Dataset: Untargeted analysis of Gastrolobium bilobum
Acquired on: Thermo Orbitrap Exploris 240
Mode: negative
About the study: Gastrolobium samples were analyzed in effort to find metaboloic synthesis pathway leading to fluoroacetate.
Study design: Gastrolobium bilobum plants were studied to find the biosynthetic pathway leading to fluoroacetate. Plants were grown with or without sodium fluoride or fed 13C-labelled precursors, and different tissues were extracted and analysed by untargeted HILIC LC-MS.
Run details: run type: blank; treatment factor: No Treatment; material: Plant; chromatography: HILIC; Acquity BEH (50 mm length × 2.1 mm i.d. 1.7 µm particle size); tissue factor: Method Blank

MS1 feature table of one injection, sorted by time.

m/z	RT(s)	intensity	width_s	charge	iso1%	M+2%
185.947	85	3.8e4	3	-	-	-
112.015	85	3.8e4	3	-	-	-
233.936	85	9.1e4	9	-	-	-
137.987	85	3.6e4	2	-	-	-
187.098	85	2.6e4	1	-	-	-
259.816	85	4.8e4	2	-	-	-
316.801	85	3.7e4	4	-	-	-
357.880	85	3.3e4	2	-	-	-
554.752	85	2.7e4	2	-	-	-
350.868	85	2.9e4	1	-	-	-
121.039	86	3.8e4	1	-	-	-
404.846	86	7.7e4	4	-	-	-
166.994	86	3.8e4	2	-	-	-
145.051	86	3.1e4	1	-	-	-
163.897	86	3.1e4	2	-	-	-
223.798	86	3.8e4	4	-	-	-
147.019	86	2.9e4	1	-	-	-
128.878	86	1.0e5	15	-	-	-
484.790	86	5.0e4	3	-	-	-
164.832	86	3.9e4	3	-	-	-
340.855	86	3.2e4	1	-	-	-
188.933	86	1.6e5	30	-	-	-
80.975	86	1.3e5	16	-	-	-
135.042	86	3.6e4	2	-	-	-
323.900	86	3.3e4	3	-	-	-
119.947	86	3.0e4	1	-	-	-
372.808	87	4.3e4	2	-	-	-
488.808	87	4.0e4	5	-	-	-
227.060	87	5.9e4	2	-	-	-
260.916	87	4.4e4	8	-	-	-
354.843	87	4.4e4	2	-	-	-
161.046	87	3.2e4	4	-	-	-
342.836	87	6.1e4	3	-	-	-
189.854	87	4.4e4	1	-	-	-
68.996	87	8.0e4	1	-	-	-
194.989	87	5.6e4	6	-	-	-
249.942	87	4.2e4	1	-	-	-
240.871	87	4.0e4	4	-	-	-
98.907	87	7.1e4	15	-	-	-
80.002	87	4.2e4	3	-	-	-
